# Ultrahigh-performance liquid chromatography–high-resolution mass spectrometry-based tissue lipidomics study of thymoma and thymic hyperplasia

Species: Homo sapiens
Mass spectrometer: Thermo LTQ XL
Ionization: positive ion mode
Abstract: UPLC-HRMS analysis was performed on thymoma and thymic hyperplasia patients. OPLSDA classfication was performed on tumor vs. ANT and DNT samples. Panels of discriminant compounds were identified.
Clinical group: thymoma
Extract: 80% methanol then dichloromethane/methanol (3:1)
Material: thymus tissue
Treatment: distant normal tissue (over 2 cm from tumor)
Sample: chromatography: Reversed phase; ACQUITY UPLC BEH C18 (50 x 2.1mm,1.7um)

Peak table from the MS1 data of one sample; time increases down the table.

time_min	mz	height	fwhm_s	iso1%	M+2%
15.35	700.255	6.4e3	11	-	-
15.35	981.792	5.3e3	24	-	-
15.35	696.611	4.9e3	28	-	-
15.35	132.065	3.9e3	67	-	-
15.35	174.127	3.3e3	70	-	-
15.35	800.303	3.1e3	11	-	-
15.36	681.684	1.4e4	7	42	-
15.36	648.662	7.5e3	7	39	-
15.36	378.999	5.8e3	29	-	-
15.36	186.148	5.1e3	52	-	-
15.36	794.563	4.7e3	64	-	-
15.36	239.149	3.0e3	12	-	-
15.38	715.585	1.4e4	26	39	-
15.38	918.799	1.1e4	12	-	-
15.38	760.642	1.1e4	39	52	-
15.38	804.681	5.8e3	6	-	-
15.38	669.656	4.6e3	12	-	-
15.38	813.682	4.6e3	16	-	-
15.38	618.615	4.6e3	7	-	-
15.38	652.659	3.9e3	20	-	-
15.38	962.779	3.4e3	14	-	-
15.38	284.294	3.3e3	12	-	-
15.38	719.599	3.2e3	19	-	-
15.38	790.557	3.1e3	6	-	-
15.38	880.712	3.0e3	5	-	-
15.38	741.641	3.0e3	10	-	-
15.40	597.599	1.2e4	64	-	-
15.40	732.829	6.9e3	10	47	-
15.40	853.725	6.9e3	14	48	-
15.40	860.731	6.2e3	44	57	-
15.40	695.537	5.8e3	8	55	-
15.40	945.818	4.6e3	7	-	-
15.40	326.268	4.2e3	52	-	-
15.40	393.290	3.0e3	18	-	-
15.41	888.764	7.2e4	12	53	-
15.41	647.556	2.0e4	10	47	-
15.41	668.616	9.6e3	11	59	-
15.41	985.822	9.2e3	25	-	-
15.41	919.734	8.6e3	13	63	-
15.41	893.718	8.2e3	16	50	-
15.41	664.658	5.2e3	10	-	-
15.41	607.563	4.4e3	13	-	-
15.41	937.758	4.4e3	19	-	-
15.41	722.626	4.3e3	23	-	-
15.41	117.146	3.3e3	10	-	-
15.41	223.075	3.2e3	63	-	-
15.43	670.633	7.3e4	8	33	6
15.43	198.641	5.1e3	23	-	-
15.43	774.657	4.6e3	13	-	-
15.43	694.632	3.8e3	12	-	-
15.43	608.561	3.7e3	7	-	-
15.43	936.760	3.2e3	12	-	-
15.43	850.710	2.9e3	8	-	-
15.45	684.612	4.0e4	15	35	-
15.45	965.798	5.3e3	22	-	-
15.45	660.663	5.1e3	5	-	-
15.45	918.773	5.0e3	11	-	-
15.45	663.530	4.7e3	7	-	-
15.45	809.703	3.7e3	35	-	-
15.45	666.637	3.6e3	20	-	-
15.45	714.648	3.0e3	10	-	-
15.46	912.763	3.2e4	13	-	-
15.46	984.820	1.4e4	16	-	-
15.46	205.074	3.8e3	12	-	-
15.46	696.647	3.5e3	7	-	-
15.46	196.154	3.4e3	54	-	-
15.48	123.055	6.4e4	174	-	-
15.48	940.794	4.9e4	13	-	-
15.48	712.642	2.7e4	11	-	-
15.48	886.746	2.1e4	16	-	-
15.48	969.828	6.2e3	40	-	-
15.48	892.758	3.0e3	10	-	-
15.48	876.725	3.0e3	9	-	-
15.48	115.086	3.0e3	22	-	-
15.48	628.598	2.9e3	17	-	-
15.50	608.632	1.6e4	6	57	-
15.50	121.119	4.5e3	16	-	-
15.50	602.584	4.3e3	15	-	-
15.50	992.826	3.9e3	38	-	-
15.51	710.627	1.8e4	17	49	-
15.51	874.321	1.6e4	9	56	45
15.51	964.794	7.4e3	26	-	-
15.51	846.693	6.2e3	6	-	-
15.51	707.735	5.4e3	7	50	-
15.51	130.122	3.3e3	66	-	-
15.53	941.797	2.6e4	14	-	-
15.53	887.750	1.6e4	16	-	-
15.53	982.803	1.2e4	42	-	-
15.53	872.707	5.7e3	9	-	-
15.53	946.802	5.0e3	27	-	-
15.53	729.600	4.5e3	34	51	-
15.55	913.766	1.7e4	15	-	-
15.55	917.718	3.4e3	12	-	-
15.55	686.618	3.4e3	18	-	-
15.55	891.702	2.9e3	11	-	-
15.56	862.747	1.3e4	45	56	-
15.56	1177.808	1.2e4	9	66	33
15.56	244.190	3.9e3	52	-	-
15.56	835.717	3.2e3	16	-	-
15.56	638.643	3.1e3	10	-	-
15.58	843.728	2.3e4	7	60	19
15.58	968.825	1.0e4	41	-	-
15.58	979.833	4.9e3	13	-	-
15.58	194.060	4.1e3	106	-	-
15.58	550.626	3.7e3	56	-	-
15.58	198.635	3.5e3	22	-	-
15.58	287.073	3.0e3	17	-	-
15.60	736.642	1.8e4	12	-	-
15.60	980.275	1.7e4	7	85	81
15.60	966.809	1.2e4	22	64	-
15.60	762.658	9.9e3	19	-	-
15.60	632.629	6.7e3	9	-	-
15.60	1011.837	3.9e3	25	-	-
15.60	800.712	3.1e3	5	-	-
15.60	952.816	3.1e3	24	-	-
15.61	695.700	4.0e4	6	42	9
15.61	144.065	1.3e4	69	-	-
15.61	633.635	8.8e3	7	-	-
15.61	636.664	6.7e3	6	42	-
15.61	808.700	5.9e3	71	-	-
15.61	413.264	4.2e3	50	-	-
15.61	885.713	3.9e3	10	-	-
15.61	662.678	3.1e3	5	-	-
15.61	772.683	3.1e3	8	-	-
15.63	911.728	1.5e4	10	75	17
15.63	103.869	1.1e4	7	-	-
15.63	100.754	1.0e4	5	-	-
15.63	672.623	8.2e3	7	-	-
15.63	796.699	7.1e3	19	-	-
15.63	176.106	4.4e3	100	-	-
15.63	117.101	3.8e3	86	-	-
15.63	180.080	3.4e3	9	-	-
15.63	618.275	3.1e3	14	-	-
15.65	880.757	2.3e4	10	59	17
15.65	927.702	9.0e3	9	46	-
15.65	824.731	8.4e3	8	57	-
15.65	737.645	6.3e3	15	-	-
15.65	1010.834	5.4e3	22	-	-
15.65	721.575	5.3e3	19	-	-
15.65	732.613	5.2e3	14	-	-
15.65	622.647	4.9e3	10	-	-
15.65	261.065	3.5e3	44	-	-
15.66	788.673	1.2e4	21	-	-
15.66	937.743	9.2e3	10	56	-
15.66	128.070	7.1e3	35	-	-
15.66	830.661	6.9e3	6	53	-
15.66	746.658	6.4e3	10	-	-
15.66	953.718	5.0e3	10	-	-
15.66	837.734	4.3e3	45	-	-
15.66	877.766	3.6e3	31	-	-
15.66	712.679	3.3e3	8	-	-
15.66	103.645	3.1e3	5	-	-
15.68	144.101	2.1e4	76	-	-
15.68	196.753	1.0e4	13	-	-
15.68	814.689	6.1e3	12	-	-
15.68	842.722	5.4e3	8	-	-
15.68	855.740	4.5e3	13	-	-
15.68	840.690	3.8e3	13	-	-
15.70	986.835	7.9e3	21	62	-
15.70	763.661	6.8e3	17	-	-
15.70	994.841	5.3e3	23	-	-
15.70	966.061	3.4e3	7	-	-
15.72	724.642	1.3e4	22	-	-
15.72	865.765	9.5e3	35	-	-
15.72	895.734	8.0e3	10	-	-
15.72	760.860	7.6e3	9	45	-
15.72	789.676	6.5e3	22	-	-
15.72	698.627	6.3e3	22	-	-
15.73	921.750	6.2e3	10	71	-
15.73	648.663	6.2e3	8	42	-
15.73	744.621	3.1e3	13	-	-
15.75	944.825	7.4e4	13	57	-
15.75	836.731	7.4e3	45	-	-
15.75	265.195	4.9e3	102	-	-
15.75	879.781	3.0e3	14	-	-
15.77	864.763	1.6e4	36	-	-
15.77	101.868	4.3e3	8	-	-
15.77	894.802	3.7e3	14	-	-
15.77	300.201	3.3e3	40	-	-
15.78	652.658	7.0e3	11	51	-
15.78	876.763	5.9e3	36	-	-
15.78	228.195	4.9e3	11	-	-
15.78	828.690	4.7e3	23	-	-
15.78	152.070	3.8e3	71	-	-
15.78	265.008	3.7e3	22	-	-
15.78	699.630	3.5e3	25	-	-
15.78	995.845	3.4e3	18	-	-
15.78	948.819	3.3e3	25	-	-
15.78	682.631	3.2e3	23	-	-
15.78	852.764	3.1e3	10	-	-
15.78	492.403	3.0e3	15	-	-
15.80	750.657	1.7e4	16	51	-
15.80	725.646	6.4e3	15	-	-
15.80	850.746	6.2e3	38	-	-
15.80	743.615	5.6e3	34	-	-
15.80	117.146	3.0e3	31	-	-
15.82	970.841	9.1e3	19	69	-
15.82	352.247	3.7e3	47	-	-
15.82	868.739	3.6e3	8	-	-
15.83	803.692	4.3e3	24	-	-
